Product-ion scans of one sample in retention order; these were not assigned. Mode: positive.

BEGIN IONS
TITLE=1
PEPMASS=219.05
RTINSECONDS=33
191.059 999
189.043 483
133.017 311
219.054 292
209.069 183
171.033 132
112.991 127
115.007 120
151.028 106
131.001 105
173.048 102
207.054 91
175.123 51
132.102 45
149.012 35
86.097 34
158.096 32
END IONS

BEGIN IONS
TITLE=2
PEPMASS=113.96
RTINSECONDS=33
90.948 999
113.964 676
105.039 76
108.959 67
91.058 62
96.034 36
96.081 34
END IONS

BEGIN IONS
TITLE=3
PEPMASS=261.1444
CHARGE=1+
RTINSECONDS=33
197.128 999
132.102 890
86.097 599
84.045 413
243.134 279
102.055 143
129.066 103
130.050 87
141.066 84
225.123 56
149.023 31
84.081 30
END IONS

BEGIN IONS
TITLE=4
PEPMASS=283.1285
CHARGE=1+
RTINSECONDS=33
283.129 999
164.071 561
120.081 509
118.065 224
182.081 205
221.092 149
265.118 131
84.081 119
174.055 107
84.045 100
86.097 85
247.107 77
237.124 67
110.071 62
129.102 58
176.969 58
136.076 56
192.065 54
END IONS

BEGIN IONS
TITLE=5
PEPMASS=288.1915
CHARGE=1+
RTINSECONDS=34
86.097 999
129.102 709
185.165 696
84.081 556
130.086 517
147.113 382
288.191 343
189.123 301
270.181 217
108.045 188
252.171 187
175.119 125
141.102 115
114.092 115
128.107 70
84.045 65
213.160 64
112.076 54
END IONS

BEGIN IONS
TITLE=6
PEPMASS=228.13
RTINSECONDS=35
211.108 999
169.097 450
141.102 394
113.035 74
85.040 48
113.108 43
86.097 40
129.102 36
84.081 31
END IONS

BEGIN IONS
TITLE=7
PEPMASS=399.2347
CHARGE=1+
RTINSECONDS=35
399.235 999
158.092 622
175.119 363
197.128 283
116.071 188
86.097 92
115.087 85
112.087 79
311.207 71
382.208 59
110.072 57
315.134 56
339.203 44
225.122 42
357.213 41
129.066 33
113.071 32
269.125 30
END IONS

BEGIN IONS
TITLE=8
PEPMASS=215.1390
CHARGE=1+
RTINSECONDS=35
169.133 999
215.140 429
197.128 398
141.102 376
86.097 360
141.138 158
187.144 108
84.081 103
129.102 95
141.065 76
116.071 74
101.071 59
126.128 57
169.061 51
113.071 46
169.007 46
84.045 39
143.118 39
END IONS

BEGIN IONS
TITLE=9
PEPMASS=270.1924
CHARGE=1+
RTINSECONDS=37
211.144 999
270.192 878
253.166 226
183.149 133
84.081 127
157.109 93
242.198 85
86.097 81
120.081 62
129.102 60
242.050 59
171.046 55
136.076 54
182.165 52
170.042 50
225.171 47
210.160 45
110.072 44
END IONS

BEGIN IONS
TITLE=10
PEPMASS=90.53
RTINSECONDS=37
88.005 999
88.024 181
87.004 134
84.946 100
END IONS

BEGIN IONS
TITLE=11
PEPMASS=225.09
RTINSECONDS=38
136.076 999
165.055 728
182.081 184
207.113 165
123.044 143
147.044 125
119.049 88
179.081 71
161.107 43
91.055 34
END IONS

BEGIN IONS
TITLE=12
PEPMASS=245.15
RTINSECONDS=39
84.081 999
129.102 588
86.097 279
245.150 273
130.086 206
147.113 146
181.133 91
140.107 86
101.108 80
84.045 69
199.143 67
86.061 66
182.118 61
154.122 59
227.139 59
113.035 47
120.081 43
128.107 39
END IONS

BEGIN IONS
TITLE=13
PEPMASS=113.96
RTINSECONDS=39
90.948 999
113.964 661
96.016 216
108.959 64
91.058 43
96.081 32
END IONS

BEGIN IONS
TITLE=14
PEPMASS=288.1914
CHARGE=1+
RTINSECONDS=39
143.118 999
129.102 650
84.081 314
86.097 286
175.107 173
171.113 172
126.091 107
84.045 79
132.102 78
228.143 70
242.186 61
157.097 60
118.087 54
243.134 52
174.087 52
175.091 48
288.195 46
229.119 45
END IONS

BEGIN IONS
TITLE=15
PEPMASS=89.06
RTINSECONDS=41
87.005 999
89.060 36
END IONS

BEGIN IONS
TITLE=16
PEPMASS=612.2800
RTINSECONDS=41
612.276 999
412.160 484
494.166 359
466.171 141
452.155 125
313.068 117
395.134 111
595.249 89
297.073 86
594.263 59
330.071 58
353.143 45
235.036 42
512.175 39
295.058 36
312.060 36
84.081 32
237.051 31
END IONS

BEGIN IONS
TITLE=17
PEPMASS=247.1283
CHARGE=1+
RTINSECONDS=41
86.097 999
201.123 462
106.050 442
132.102 378
120.081 271
84.081 246
114.091 236
88.040 160
130.050 158
201.102 153
129.102 136
84.045 136
118.086 110
155.118 99
184.097 81
130.065 78
110.071 76
183.113 76
END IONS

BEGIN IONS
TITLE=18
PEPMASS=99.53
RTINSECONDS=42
88.005 999
81.070 472
97.010 292
80.946 192
87.004 101
83.086 34
END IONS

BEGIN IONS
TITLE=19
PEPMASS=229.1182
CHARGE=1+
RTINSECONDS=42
116.071 999
86.097 590
141.102 360
211.107 328
212.037 209
169.097 131
183.113 118
181.097 109
155.118 86
84.045 55
84.081 49
113.035 48
118.086 46
113.107 45
85.040 43
115.051 41
129.102 41
186.058 32
END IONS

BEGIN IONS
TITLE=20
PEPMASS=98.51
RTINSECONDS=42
87.005 999
80.946 103
96.010 100
90.948 81
81.070 69
END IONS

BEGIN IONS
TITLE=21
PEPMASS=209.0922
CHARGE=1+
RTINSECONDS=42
120.044 999
138.055 897
84.081 757
129.102 487
209.093 437
191.081 407
86.097 315
191.034 282
181.097 138
163.086 131
143.118 118
149.071 118
148.039 117
120.081 107
95.061 104
148.112 103
84.045 99
181.133 90
END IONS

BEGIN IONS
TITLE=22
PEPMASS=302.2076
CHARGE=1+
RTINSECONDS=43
129.102 999
86.097 603
84.081 221
171.113 204
143.118 132
189.123 105
126.091 101
153.102 94
199.180 88
157.133 83
130.065 67
130.050 55
84.045 53
132.102 40
128.107 36
171.149 33
147.076 31
88.040 30
END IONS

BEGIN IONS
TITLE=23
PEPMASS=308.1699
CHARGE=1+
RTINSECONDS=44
285.154 999
229.091 691
173.029 579
243.107 289
116.966 266
251.112 177
283.138 171
227.076 171
209.065 150
171.013 131
211.080 131
187.044 118
281.123 65
130.982 64
185.029 54
255.107 54
199.045 49
201.060 47
END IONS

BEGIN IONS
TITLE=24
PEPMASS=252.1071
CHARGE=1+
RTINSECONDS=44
229.091 999
173.029 960
116.966 940
171.013 222
187.044 204
227.076 188
130.982 113
86.097 88
209.065 74
195.049 70
129.102 68
98.956 66
185.029 59
80.946 57
199.044 57
142.982 46
155.018 39
84.081 38
END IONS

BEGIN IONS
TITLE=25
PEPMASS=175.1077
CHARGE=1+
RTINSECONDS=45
86.097 999
132.102 289
129.102 264
116.071 46
132.958 33
END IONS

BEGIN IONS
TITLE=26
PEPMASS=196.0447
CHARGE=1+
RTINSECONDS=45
116.966 999
173.029 371
139.982 129
98.956 62
171.013 56
80.946 52
130.982 33
153.998 30
END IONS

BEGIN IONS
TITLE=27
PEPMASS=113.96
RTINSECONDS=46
90.948 999
113.964 575
108.958 63
91.058 37
96.081 32
END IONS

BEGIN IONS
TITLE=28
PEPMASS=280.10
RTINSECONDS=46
144.961 999
201.024 236
116.966 217
126.951 103
257.086 69
END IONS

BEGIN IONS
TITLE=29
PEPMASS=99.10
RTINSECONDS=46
87.005 999
88.005 622
81.070 598
97.010 266
90.948 147
80.946 114
96.010 77
END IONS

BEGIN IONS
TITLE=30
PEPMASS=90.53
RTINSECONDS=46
88.005 999
88.024 306
84.946 77
87.004 38
END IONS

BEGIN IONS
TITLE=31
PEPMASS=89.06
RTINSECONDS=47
87.005 999
END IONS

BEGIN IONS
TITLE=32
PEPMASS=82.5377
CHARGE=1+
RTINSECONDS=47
80.035 999
END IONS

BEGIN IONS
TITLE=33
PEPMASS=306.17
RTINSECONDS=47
283.158 999
227.096 632
171.033 559
241.112 284
114.971 231
249.116 171
281.143 169
225.080 145
207.069 132
209.085 116
169.018 110
185.049 109
279.127 85
128.986 72
239.097 55
129.102 54
253.112 44
197.049 44
END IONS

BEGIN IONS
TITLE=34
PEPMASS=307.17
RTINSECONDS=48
284.158 999
228.095 717
172.032 530
242.111 278
115.970 253
282.143 184
250.116 181
226.079 160
208.069 140
210.085 118
186.048 117
170.017 115
198.048 82
194.944 77
171.033 73
254.111 70
280.126 67
86.097 58
END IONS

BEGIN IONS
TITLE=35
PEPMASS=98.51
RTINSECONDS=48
87.005 999
90.948 52
96.010 46
81.070 33
END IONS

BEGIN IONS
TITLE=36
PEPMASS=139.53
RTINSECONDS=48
116.966 999
111.969 501
80.946 358
98.976 249
128.023 136
98.956 124
119.018 107
121.029 105
88.953 92
110.013 80
129.979 77
114.089 49
101.008 46
95.049 35
137.028 33
85.029 31
112.039 31
121.040 31
END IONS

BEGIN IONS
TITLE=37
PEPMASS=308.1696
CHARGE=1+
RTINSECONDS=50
285.154 999
229.091 668
173.029 612
243.107 302
116.966 253
251.112 196
283.138 193
211.080 146
209.065 145
227.075 143
171.013 130
187.044 119
281.122 67
255.107 66
130.982 56
185.029 55
241.091 55
199.045 50
END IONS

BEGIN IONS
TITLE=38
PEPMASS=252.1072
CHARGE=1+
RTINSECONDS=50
229.091 999
173.029 943
116.966 908
171.013 230
187.044 195
227.075 193
130.982 122
98.956 76
209.065 74
185.029 67
195.049 65
80.945 59
199.044 55
142.982 48
225.060 40
155.018 33
END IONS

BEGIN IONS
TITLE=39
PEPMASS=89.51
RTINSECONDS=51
87.005 999
END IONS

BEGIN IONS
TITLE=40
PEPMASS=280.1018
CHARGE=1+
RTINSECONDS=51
144.961 999
201.024 233
116.966 213
126.951 101
257.086 58
END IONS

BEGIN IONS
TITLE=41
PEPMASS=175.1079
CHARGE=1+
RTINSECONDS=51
86.097 999
132.102 308
129.102 219
116.071 90
132.958 79
98.976 56
88.022 54
130.032 44
158.092 42
130.098 36
END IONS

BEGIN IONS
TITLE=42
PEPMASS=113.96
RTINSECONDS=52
90.948 999
113.964 493
108.959 65
96.081 39
91.058 32
END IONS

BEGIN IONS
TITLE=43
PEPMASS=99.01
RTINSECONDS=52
87.005 999
81.070 389
88.005 224
90.948 118
80.946 104
97.010 52
96.010 47
END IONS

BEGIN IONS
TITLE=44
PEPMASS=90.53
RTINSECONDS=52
88.005 999
88.024 364
84.946 48
87.005 45
END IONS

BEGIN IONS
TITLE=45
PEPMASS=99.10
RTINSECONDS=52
87.005 999
81.070 805
88.005 495
80.946 271
97.010 193
90.948 113
END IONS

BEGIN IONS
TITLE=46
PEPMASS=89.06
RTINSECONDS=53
87.005 999
END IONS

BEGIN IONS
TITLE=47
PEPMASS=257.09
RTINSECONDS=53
144.961 999
140.068 478
116.966 213
201.024 167
126.951 109
END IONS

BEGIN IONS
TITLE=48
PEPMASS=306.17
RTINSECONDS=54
283.158 999
227.096 664
171.033 624
241.111 277
114.971 217
225.080 165
281.143 163
249.117 160
185.049 153
207.070 143
169.018 135
209.085 88
183.033 56
199.065 55
253.112 49
140.987 46
197.050 46
239.096 45
END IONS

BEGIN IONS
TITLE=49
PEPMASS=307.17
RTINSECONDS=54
284.158 999
228.095 641
172.032 497
115.970 232
242.111 225
282.142 180
250.116 143
208.069 130
194.943 126
226.080 125
170.017 113
210.084 110
186.049 99
280.127 78
171.033 67
184.033 60
227.096 57
129.986 46
END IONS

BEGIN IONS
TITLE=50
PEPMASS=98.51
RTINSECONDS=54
87.005 999
80.945 52
90.948 52
END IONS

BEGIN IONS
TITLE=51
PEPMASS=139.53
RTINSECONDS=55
116.966 999
80.946 300
111.969 266
98.956 124
98.976 103
128.023 61
119.018 51
129.979 48
121.029 46
88.953 37
110.013 37
END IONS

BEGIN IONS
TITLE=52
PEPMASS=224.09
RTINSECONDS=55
144.961 999
116.966 423
136.076 211
182.081 138
155.975 126
126.951 110
177.956 92
200.973 92
144.997 72
201.060 67
178.086 61
119.049 51
156.982 43
153.959 39
128.071 37
165.055 36
98.956 35
80.946 34
END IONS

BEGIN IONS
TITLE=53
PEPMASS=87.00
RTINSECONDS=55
85.007 999
END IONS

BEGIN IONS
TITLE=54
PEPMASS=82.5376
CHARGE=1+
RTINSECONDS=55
80.035 999
END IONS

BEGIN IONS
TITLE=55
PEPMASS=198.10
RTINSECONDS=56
141.978 999
118.963 555
116.966 247
139.982 197
175.025 186
85.029 66
100.953 52
117.966 47
80.946 35
145.049 32
140.143 31
END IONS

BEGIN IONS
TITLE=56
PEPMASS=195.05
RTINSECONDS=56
115.970 999
172.032 410
177.164 189
138.066 92
163.075 76
138.986 69
114.971 62
97.960 56
170.017 54
95.086 45
107.086 43
129.986 39
121.101 39
153.002 36
END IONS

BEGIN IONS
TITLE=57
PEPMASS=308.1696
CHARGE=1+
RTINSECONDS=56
285.154 999
229.091 633
173.029 598
243.107 287
116.966 223
251.112 187
283.138 170
227.076 167
209.065 141
171.013 122
187.044 116
211.081 104
130.982 67
255.107 66
281.122 64
199.045 52
185.029 51
241.091 46
END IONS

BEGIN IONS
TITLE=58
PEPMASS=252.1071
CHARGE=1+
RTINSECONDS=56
229.091 999
173.029 938
116.966 881
187.044 221
171.013 203
227.076 188
130.982 130
98.956 81
195.049 73
209.065 71
80.946 68
185.029 67
199.044 57
142.982 50
155.018 42
225.060 32
END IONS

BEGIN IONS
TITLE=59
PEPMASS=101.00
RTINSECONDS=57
83.050 999
89.002 264
98.008 123
90.001 56
84.089 36
98.976 32
END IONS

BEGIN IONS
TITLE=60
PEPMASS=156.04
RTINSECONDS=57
156.042 999
110.072 828
132.958 340
113.964 145
132.978 106
90.948 95
130.062 46
138.055 45
116.967 40
150.969 36
83.061 32
131.974 28
86.097 26
END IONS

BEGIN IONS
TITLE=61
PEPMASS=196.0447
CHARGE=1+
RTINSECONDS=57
116.966 999
173.029 377
139.982 119
98.956 83
80.946 57
171.013 57
153.998 39
130.982 37
END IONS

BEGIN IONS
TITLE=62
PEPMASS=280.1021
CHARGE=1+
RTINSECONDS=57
144.961 999
201.024 225
116.966 218
126.951 109
257.086 73
END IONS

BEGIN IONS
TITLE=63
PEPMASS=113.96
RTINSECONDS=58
90.948 999
113.964 624
108.959 71
96.081 35
91.058 31
END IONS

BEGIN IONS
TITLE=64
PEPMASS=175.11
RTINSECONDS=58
86.097 999
132.102 328
129.102 143
132.958 55
116.071 36
END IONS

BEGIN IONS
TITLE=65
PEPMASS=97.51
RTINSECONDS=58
86.008 999
90.948 413
88.953 90
END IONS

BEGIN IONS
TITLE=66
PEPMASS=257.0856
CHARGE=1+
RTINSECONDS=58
144.961 999
140.068 459
116.966 260
201.024 165
126.951 90
257.086 40
END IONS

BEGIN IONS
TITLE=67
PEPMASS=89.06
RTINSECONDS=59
87.005 999
END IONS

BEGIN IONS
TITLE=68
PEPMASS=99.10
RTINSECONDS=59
87.005 999
81.070 797
88.005 478
80.946 308
97.010 216
90.948 122
96.010 83
END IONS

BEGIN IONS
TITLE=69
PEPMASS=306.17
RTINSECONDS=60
283.159 999
227.096 645
171.033 559
241.111 329
114.971 246
225.080 188
281.143 179
249.117 170
209.086 160
169.018 150
207.070 142
185.049 89
128.986 49
253.111 45
279.126 43
197.049 36
END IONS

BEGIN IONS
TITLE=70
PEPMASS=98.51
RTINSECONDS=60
87.005 999
90.948 51
END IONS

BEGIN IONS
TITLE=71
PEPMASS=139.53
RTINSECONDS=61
116.966 999
80.946 446
98.956 169
111.969 166
98.976 61
128.023 52
115.970 39
121.028 38
END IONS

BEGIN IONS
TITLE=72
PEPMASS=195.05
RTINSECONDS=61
115.970 999
172.033 359
138.066 105
177.164 104
138.986 80
163.075 74
97.960 73
114.971 71
170.017 49
129.986 44
153.001 44
121.101 32
END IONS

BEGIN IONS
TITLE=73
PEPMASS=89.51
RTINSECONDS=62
87.005 999
END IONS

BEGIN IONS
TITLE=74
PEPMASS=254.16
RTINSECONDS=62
175.025 999
118.963 962
231.088 857
116.966 619
85.029 343
145.050 319
163.060 264
141.978 222
127.039 160
189.041 149
173.010 145
229.071 122
132.978 93
254.161 84
195.113 77
157.014 77
173.029 63
211.062 60
END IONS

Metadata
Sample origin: Streptomyces albus
Acquired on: Q Exactive
Preparation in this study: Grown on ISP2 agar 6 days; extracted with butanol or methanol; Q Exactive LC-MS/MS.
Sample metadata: extract: methanol; medium: ISP2 agar; time: 6 days; strain: J1074
Title: Streptomyces albus J1074
